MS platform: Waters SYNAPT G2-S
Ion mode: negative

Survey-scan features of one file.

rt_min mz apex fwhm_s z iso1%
6.49 411.202 1.5e3 12 - -
6.49 529.135 9.8e2 3 - -
6.49 199.995 7.4e2 11 - -
6.49 279.159 3.6e2 17 - -
6.51 427.196 3.5e3 5 1 29
6.51 321.043 1.6e3 11 1 14
6.51 245.048 1.4e3 9 - -
6.51 379.012 1.1e3 13 - -
6.51 475.086 9.9e2 10 1 27
6.51 265.108 9.1e2 4 - -
6.51 315.180 4.2e2 7 - -
6.51 281.175 3.9e2 14 - -
6.51 465.216 3.6e2 13 - -
6.51 397.185 3.6e2 11 - -
6.51 282.170 3.4e2 13 - -
6.51 323.148 2.4e2 6 - -
6.52 419.228 3.4e3 5 - -
6.52 358.132 2.9e3 6 1 20
6.52 116.034 2.3e3 6 - -
6.52 201.112 1.9e3 5 - -
6.52 385.185 1.8e3 5 - -
6.52 397.147 1.2e3 3 - -
6.52 295.154 1.2e3 4 - -
6.52 711.313 1.1e3 7 2 87
6.52 349.200 9.4e2 4 - -
6.52 267.159 8.7e2 6 - -
6.52 437.179 7.1e2 6 - -
6.52 313.165 6.9e2 11 - -
6.52 371.207 5.5e2 8 - -
6.52 201.022 5.1e2 11 - -
6.52 271.151 4.3e2 6 - -
6.52 135.045 3.8e2 13 - -
6.52 285.170 3.7e2 30 - -
6.52 443.227 3.3e2 16 - -
6.52 323.187 3.2e2 31 - -
6.52 203.082 2.7e2 26 - -
6.52 284.031 2.3e2 6 - -
6.54 377.069 3.4e3 9 1 28
6.54 270.170 3.2e3 5 - -
6.54 345.148 3.0e3 6 - -
6.54 467.192 2.8e3 5 - -
6.54 364.996 1.8e3 11 1 21
6.54 299.055 1.8e3 5 - -
6.54 429.212 1.0e3 9 - -
6.54 275.004 5.7e2 8 - -
6.54 1002.497 5.3e2 6 - -
6.54 181.123 5.0e2 9 - -
6.54 555.045 4.3e2 44 - -
6.54 373.185 4.1e2 11 - -
6.54 237.150 2.9e2 14 - -
6.56 403.195 6.7e2 7 - -
6.56 218.996 3.3e2 20 - -
6.58 403.233 1.8e3 6 - -
6.58 236.093 1.3e3 5 - -
6.58 319.048 8.5e2 10 - -
6.58 344.151 5.8e2 19 - -
6.58 241.144 5.5e2 3 - -
6.58 499.171 5.1e2 8 - -
6.58 237.112 3.6e2 13 - -
6.58 153.019 3.4e2 42 - -
6.58 233.153 2.0e2 4 - -
6.59 199.133 3.2e3 5 - -
6.59 149.060 2.3e3 12 - -
6.59 455.189 1.8e3 5 - -
6.59 162.022 1.7e3 5 - -
6.59 451.157 1.2e3 8 - -
6.59 193.035 1.1e3 6 - -
6.59 316.121 7.8e2 8 - -
6.59 343.140 4.5e2 15 - -
6.59 308.151 3.3e2 13 - -
6.62 183.139 3.3e3 5 - -
6.62 425.181 1.8e3 7 - -
6.62 225.113 1.5e3 5 - -
6.62 251.128 7.8e2 7 - -
6.62 245.012 3.3e2 12 - -
6.62 333.147 3.0e2 10 - -
6.62 353.002 2.6e2 7 - -
6.62 254.053 2.1e2 10 - -
6.64 513.140 1.6e3 6 - -
6.64 356.153 1.2e3 8 1 35
6.64 720.994 7.6e2 8 - -
6.64 307.032 6.1e2 9 - -
6.64 283.191 5.5e2 16 - -
6.64 468.952 5.1e2 12 - -
6.64 1003.199 4.3e2 27 - -
6.64 367.211 4.2e2 23 - -
6.64 387.166 3.3e2 12 - -
6.64 478.960 2.9e2 6 - -
6.64 313.061 2.5e2 15 - -
6.66 271.155 1.4e3 4 - -
6.66 431.228 1.3e3 7 - -
6.66 369.123 8.3e2 6 - -
6.66 378.162 4.4e2 9 - -
6.66 435.225 3.6e2 8 - -
6.66 416.987 3.1e2 10 - -
6.66 225.056 3.0e2 8 - -
6.66 373.259 2.9e2 16 - -
6.66 298.172 2.1e2 9 - -
6.67 157.123 2.7e3 4 - -
6.67 312.142 1.4e3 4 - -
6.67 377.157 6.3e2 4 - -
6.67 209.118 5.1e2 10 - -
6.67 469.168 3.5e2 22 - -
6.67 527.035 2.8e2 21 - -
6.69 222.113 2.3e3 3 - -
6.69 379.143 1.9e3 5 - -
6.69 267.160 1.1e3 8 - -
6.69 246.116 9.7e2 3 - -
6.69 263.128 8.0e2 6 - -
6.69 346.169 7.8e2 8 - -
6.69 429.248 7.0e2 4 - -
6.69 217.017 6.2e2 16 - -
6.69 380.178 5.9e2 13 - -
6.69 179.107 5.7e2 8 - -
6.69 437.179 4.7e2 5 - -
6.69 973.186 4.3e2 16 - -
6.69 509.241 4.2e2 11 - -
6.69 447.225 3.7e2 11 - -
6.69 536.251 3.5e2 7 - -
6.69 264.127 2.2e2 5 - -
6.71 417.212 3.8e3 4 - -
6.71 212.129 3.7e3 3 - -
6.71 242.176 1.6e3 3 - -
6.71 266.139 8.8e2 14 - -
6.71 349.130 3.0e2 6 - -
6.71 443.227 2.2e2 6 - -
6.72 740.320 2.6e3 3 - -
6.72 265.143 1.8e3 4 - -
6.72 429.213 1.1e3 4 - -
6.72 288.091 8.0e2 8 - -
6.72 352.008 5.6e2 9 - -
6.72 257.175 5.5e2 8 - -
6.72 241.144 5.2e2 6 - -
6.72 299.187 3.9e2 11 - -
6.72 251.138 2.8e2 5 - -
6.72 555.118 2.6e2 9 - -
6.72 341.198 2.6e2 17 - -
6.72 315.181 2.2e2 4 - -
6.74 294.170 1.3e3 3 - -
6.74 219.105 8.3e2 5 - -
6.74 248.129 6.6e2 9 - -
6.74 225.149 5.5e2 4 - -
6.74 258.992 4.1e2 26 - -
6.74 393.158 3.6e2 23 - -
6.74 388.182 2.8e2 5 - -
6.76 393.028 1.8e3 8 1 17
6.76 421.245 1.7e3 7 - -
6.76 370.984 1.6e3 8 1 22
6.76 386.958 5.3e2 11 - -
6.76 539.248 5.1e2 11 - -
6.76 399.166 5.0e2 6 - -
6.76 268.037 4.9e2 9 - -
6.76 362.147 4.1e2 10 - -
6.76 451.194 3.7e2 9 - -
6.76 290.999 3.3e2 10 - -
6.76 358.130 3.1e2 5 - -
6.76 247.010 2.9e2 9 - -
6.76 267.091 2.8e2 6 - -
6.78 268.155 3.6e3 5 - -
6.78 345.155 1.4e3 4 - -
6.78 178.983 8.5e2 5 - -
6.78 279.122 5.7e2 4 - -
6.78 313.071 5.7e2 9 - -
6.78 361.154 4.5e2 16 - -
6.78 239.129 4.1e2 30 - -
6.80 212.129 3.9e3 5 - -
6.80 270.172 1.3e3 5 - -
6.80 363.148 1.3e3 4 - -
6.80 509.278 9.0e2 8 - -
6.80 409.188 8.4e2 7 - -
6.80 285.041 8.3e2 11 - -
6.80 381.192 8.2e2 7 - -
6.80 243.033 7.9e2 10 - -
6.80 404.175 4.7e2 14 - -
6.80 397.187 3.7e2 8 - -
6.80 497.237 3.6e2 9 - -
6.80 383.046 3.3e2 8 - -
6.80 301.202 3.3e2 11 - -
6.80 350.166 3.3e2 14 - -
6.80 371.208 2.9e2 16 - -
6.80 261.112 2.3e2 8 - -
6.82 257.083 4.3e3 8 - -
6.82 288.127 2.3e3 10 1 21
6.82 397.222 9.0e2 7 - -
6.82 362.071 5.8e2 9 - -
6.82 308.150 5.6e2 6 - -
6.82 973.193 3.7e2 11 - -
6.82 279.159 3.2e2 7 - -
6.82 541.030 3.1e2 37 - -
6.82 368.153 2.7e2 17 - -
6.84 341.161 3.4e3 4 - -
6.84 328.123 2.5e3 3 - -
6.84 364.997 2.2e3 12 1 20
6.84 296.187 2.1e3 6 - -
6.84 281.139 1.6e3 14 1 16
6.84 155.090 1.2e3 3 - -
6.84 162.023 1.1e3 4 - -
6.84 454.154 9.3e2 4 - -
6.84 377.177 4.9e2 8 - -
6.84 415.097 4.3e2 5 - -
6.84 323.152 3.3e2 6 - -
6.84 395.208 3.0e2 14 - -
6.84 339.184 2.5e2 9 - -
6.84 249.116 2.3e2 9 - -
6.84 254.054 2.2e2 9 - -
6.84 264.123 2.1e2 6 - -
6.86 330.138 1.4e3 6 - -
6.86 269.176 1.4e3 7 - -
6.86 417.214 1.2e3 5 - -
6.86 295.156 9.6e2 6 - -
6.86 402.171 6.9e2 6 - -
6.86 401.125 6.1e2 7 - -
6.86 367.176 5.6e2 8 - -
6.86 439.198 5.6e2 7 - -
6.86 385.088 5.6e2 5 - -
6.86 465.213 4.2e2 4 - -
6.86 366.196 4.0e2 11 - -
6.86 236.129 2.8e2 5 - -
6.86 467.193 2.5e2 10 - -
6.86 500.227 2.3e2 20 - -
6.86 282.140 2.3e2 15 - -
6.87 273.077 2.1e3 10 1 20
6.87 429.250 1.4e3 4 - -
6.87 294.112 1.4e3 4 - -
6.87 551.250 9.6e2 4 - -
6.87 213.022 8.0e2 12 - -
6.87 181.123 6.4e2 8 - -
6.87 167.108 5.1e2 4 - -
6.87 974.194 4.7e2 11 - -
6.87 955.456 4.1e2 9 - -
6.87 247.099 3.1e2 21 - -
6.87 432.234 2.2e2 8 - -
6.89 327.109 9.0e2 21 - -
6.89 421.162 7.1e2 14 1 35
6.89 547.242 5.7e2 5 - -
6.89 456.171 3.2e2 11 - -
6.89 559.113 2.9e2 17 - -
6.89 314.054 2.1e2 8 - -
6.89 375.017 2.1e2 5 - -
6.91 327.218 3.8e3 10 - -
6.91 421.245 2.1e3 8 - -
6.91 367.140 1.1e3 8 - -
6.91 413.219 8.5e2 6 - -
6.91 275.005 7.8e2 10 - -
6.91 487.197 7.4e2 9 - -
6.91 262.145 6.0e2 4 - -
6.91 486.093 3.4e2 14 - -
6.91 287.150 3.2e2 4 - -
6.91 247.101 3.2e2 8 - -
6.91 305.141 2.9e2 8 - -
6.92 397.060 1.5e3 9 1 19
6.92 271.155 1.4e3 7 - -
6.92 229.144 1.3e3 4 - -
6.92 283.118 1.1e3 17 - -
6.92 283.156 6.6e2 8 - -
6.92 365.163 6.4e2 7 - -
6.92 300.127 6.2e2 8 - -
6.92 431.228 5.6e2 9 - -
6.92 463.203 4.3e2 7 - -
6.92 281.176 3.7e2 12 - -
6.92 351.108 3.7e2 11 - -
6.92 403.229 3.6e2 8 - -
6.94 266.140 2.8e3 8 - -
6.94 307.120 4.0e2 20 - -
6.94 195.139 2.7e2 16 - -
6.94 369.228 2.2e2 13 - -
6.94 293.137 2.2e2 11 - -
6.96 544.296 2.8e3 8 1 26
6.96 299.096 1.4e3 10 - -
6.96 116.035 1.2e3 6 - -
6.96 367.050 4.3e2 9 - -
6.96 259.029 3.8e2 12 - -
6.96 260.991 3.2e2 7 - -
6.99 297.170 7.3e2 7 - -
6.99 351.218 7.2e2 6 - -
6.99 602.229 3.5e2 15 - -
6.99 955.461 3.5e2 10 - -
6.99 225.074 3.2e2 17 - -
6.99 388.180 2.4e2 14 - -
7.00 401.219 2.2e3 5 - -
7.00 279.124 1.5e3 10 1 25
7.00 331.249 1.1e3 6 - -
7.00 356.153 6.8e2 9 - -
7.00 325.165 4.2e2 8 - -
7.00 985.467 3.6e2 7 - -
7.00 258.040 2.9e2 25 - -
7.00 279.160 2.7e2 6 - -
7.00 348.185 2.3e2 5 - -
7.02 268.118 6.7e2 6 - -
7.02 443.231 4.4e2 13 - -
7.02 956.458 3.7e2 16 - -
7.02 241.145 3.4e2 16 - -
7.02 236.057 3.1e2 14 - -
7.04 157.087 3.4e3 13 1 9
7.04 347.165 1.1e3 8 1 25
7.04 241.018 8.2e2 9 - -
7.04 301.166 7.4e2 4 - -
7.04 268.101 5.8e2 5 - -
7.04 526.285 4.2e2 4 - -
7.04 429.156 3.9e2 5 - -
7.04 393.156 3.2e2 12 - -
7.04 434.183 2.3e2 5 - -
7.04 575.087 2.1e2 6 - -
7.06 310.203 3.0e3 3 - -
7.06 329.234 2.6e3 11 - -
7.06 262.109 8.4e2 9 - -
7.06 237.150 4.9e2 4 - -
7.06 130.966 4.8e2 28 - -
7.06 395.008 4.2e2 13 - -
7.06 400.144 3.2e2 10 - -
7.06 261.115 2.4e2 9 - -
7.06 265.107 2.1e2 21 - -
7.07 250.145 1.2e3 5 - -
7.07 653.266 7.4e2 4 - -
7.07 317.070 4.1e2 12 - -
7.07 147.045 4.0e2 23 - -
7.07 287.045 3.7e2 12 - -
7.07 178.985 2.5e2 21 - -
7.07 235.100 2.1e2 12 - -
7.09 256.155 1.4e3 4 - -
7.09 413.174 2.2e2 8 - -
7.11 365.165 2.1e3 3 - -
7.11 376.997 8.4e2 9 - -
7.11 309.207 6.3e2 11 - -
7.11 297.041 3.6e2 8 - -
7.11 254.055 2.4e2 20 - -
7.11 315.050 2.3e2 9 - -
7.12 164.071 1.0e3 24 - -
7.12 327.092 7.6e2 9 - -
7.12 301.082 6.3e2 10 - -
7.12 263.129 4.7e2 13 - -
7.12 351.055 4.5e2 8 - -
7.12 350.165 4.2e2 5 - -
7.14 268.156 1.1e3 6 - -
7.14 395.138 7.5e2 7 - -
7.14 116.034 6.5e2 6 - -
7.14 391.151 5.2e2 13 - -
7.14 361.132 5.1e2 5 - -
7.14 955.453 3.3e2 6 - -
7.14 407.172 2.7e2 6 - -
7.14 973.184 2.5e2 14 - -
7.17 393.193 4.4e3 5 1 25
7.17 275.006 2.9e3 9 1 13
7.17 427.071 2.6e3 7 1 20
7.17 264.124 1.8e3 5 - -
7.17 411.204 9.0e2 6 - -
7.17 359.187 4.1e2 7 - -
7.17 257.013 3.3e2 13 - -
7.17 313.077 2.8e2 10 - -
7.17 251.093 2.7e2 14 - -
7.17 272.133 2.2e2 8 - -
7.19 225.150 4.3e3 5 - -
7.19 295.155 2.2e3 6 1 17
7.19 361.003 1.6e3 7 - -
7.19 289.022 1.2e3 10 1 17
7.19 315.183 1.1e3 7 - -
7.19 307.192 1.0e3 6 - -
7.19 319.122 6.9e2 14 - -
7.19 554.106 5.6e2 13 - -
7.19 281.046 5.0e2 8 - -
7.19 397.060 4.2e2 7 - -
7.19 337.165 3.8e2 5 - -
7.19 954.444 2.4e2 16 - -
7.19 381.029 2.3e2 19 - -
7.20 238.145 4.1e3 4 - -
7.20 283.061 2.0e3 9 1 19
7.20 425.181 1.0e3 8 - -
7.20 323.152 4.9e2 14 - -
7.20 191.019 2.2e2 71 - -
7.22 342.139 1.3e3 15 - -
7.22 582.275 1.1e3 9 1 27
7.22 277.021 1.1e3 10 - -
7.22 268.038 5.8e2 9 - -
7.22 353.199 4.9e2 7 - -
7.22 471.088 3.8e2 15 - -
7.22 361.142 3.1e2 10 - -
7.22 346.170 2.7e2 17 - -
7.22 348.187 2.4e2 8 - -
7.22 288.127 2.4e2 8 - -
7.24 195.139 3.3e3 5 - -
7.24 328.123 1.1e3 8 - -
7.24 333.194 1.1e3 7 - -
7.24 231.034 8.6e2 10 - -
7.24 377.233 8.5e2 5 - -
7.24 311.223 3.8e2 9 - -
7.24 575.083 2.8e2 11 - -
7.24 267.160 2.7e2 6 - -
7.24 391.177 2.4e2 16 - -
7.24 292.156 2.2e2 8 - -
7.24 345.158 2.1e2 18 - -
7.26 979.492 1.6e3 6 - -
7.26 228.160 1.5e3 4 - -
7.26 527.039 4.1e2 17 - -
7.26 197.155 3.0e2 7 - -
7.27 240.161 2.6e3 4 - -
7.27 553.104 1.1e3 21 - -
7.27 223.040 4.1e2 9 - -
7.27 141.973 2.9e2 13 - -
7.27 835.451 2.7e2 4 - -
7.29 254.997 1.1e3 9 1 18
